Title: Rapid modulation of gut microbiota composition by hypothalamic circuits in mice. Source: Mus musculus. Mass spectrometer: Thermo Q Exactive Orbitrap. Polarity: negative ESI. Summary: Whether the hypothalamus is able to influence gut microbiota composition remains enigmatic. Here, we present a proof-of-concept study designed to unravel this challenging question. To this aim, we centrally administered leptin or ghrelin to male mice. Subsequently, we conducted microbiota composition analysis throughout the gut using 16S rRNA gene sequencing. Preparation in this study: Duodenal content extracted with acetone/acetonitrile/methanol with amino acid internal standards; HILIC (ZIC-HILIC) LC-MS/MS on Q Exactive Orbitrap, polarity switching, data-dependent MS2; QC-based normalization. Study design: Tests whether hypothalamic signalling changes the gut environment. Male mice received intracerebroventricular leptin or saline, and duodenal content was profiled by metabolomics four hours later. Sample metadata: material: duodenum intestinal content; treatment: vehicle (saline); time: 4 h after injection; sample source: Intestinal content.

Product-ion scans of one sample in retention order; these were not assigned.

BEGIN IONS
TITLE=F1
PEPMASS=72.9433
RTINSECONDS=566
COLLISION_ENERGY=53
67.592 100
57.198 98
70.217 95
60.296 92
63.227 90
59.819 89
50.300 82
64.533 82
52.999 81
59.590 73
END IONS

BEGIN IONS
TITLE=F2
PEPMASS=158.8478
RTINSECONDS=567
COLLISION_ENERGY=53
158.848 100
91.992 19
122.063 11
63.079 9
END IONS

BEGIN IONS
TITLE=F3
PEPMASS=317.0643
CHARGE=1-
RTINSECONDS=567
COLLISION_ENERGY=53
91.991 100
62.384 78
144.500 70
87.289 62
74.432 59
76.588 55
94.051 55
78.683 54
59.304 54
50.232 45
END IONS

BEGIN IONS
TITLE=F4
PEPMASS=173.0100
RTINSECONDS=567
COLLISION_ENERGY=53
71.014 100
91.991 55
143.000 51
96.965 39
102.962 32
END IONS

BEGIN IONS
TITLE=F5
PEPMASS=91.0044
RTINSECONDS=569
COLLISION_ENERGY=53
81.287 100
80.878 97
79.367 90
60.822 87
57.435 78
50.229 78
END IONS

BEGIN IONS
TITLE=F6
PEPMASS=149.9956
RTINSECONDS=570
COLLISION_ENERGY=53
91.988 100
91.994 100
149.996 62
124.492 45
139.410 42
60.161 36
END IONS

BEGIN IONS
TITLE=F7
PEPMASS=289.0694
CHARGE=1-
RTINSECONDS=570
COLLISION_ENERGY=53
91.991 100
86.699 63
79.943 57
105.773 57
70.131 55
62.452 53
59.818 51
END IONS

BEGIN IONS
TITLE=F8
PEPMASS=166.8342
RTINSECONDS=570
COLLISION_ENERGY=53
166.835 100
68.996 34
156.134 22
142.112 21
END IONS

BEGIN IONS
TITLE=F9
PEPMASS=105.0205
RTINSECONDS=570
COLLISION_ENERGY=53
105.021 100
59.014 47
75.009 26
72.993 25
60.958 15
END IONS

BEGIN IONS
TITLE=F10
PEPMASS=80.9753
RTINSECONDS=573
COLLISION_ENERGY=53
64.282 100
51.417 93
61.027 90
END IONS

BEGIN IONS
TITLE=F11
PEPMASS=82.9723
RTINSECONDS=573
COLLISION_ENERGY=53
66.959 100
50.964 10
75.016 8
END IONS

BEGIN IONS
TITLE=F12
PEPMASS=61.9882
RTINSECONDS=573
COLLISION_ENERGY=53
61.988 100
END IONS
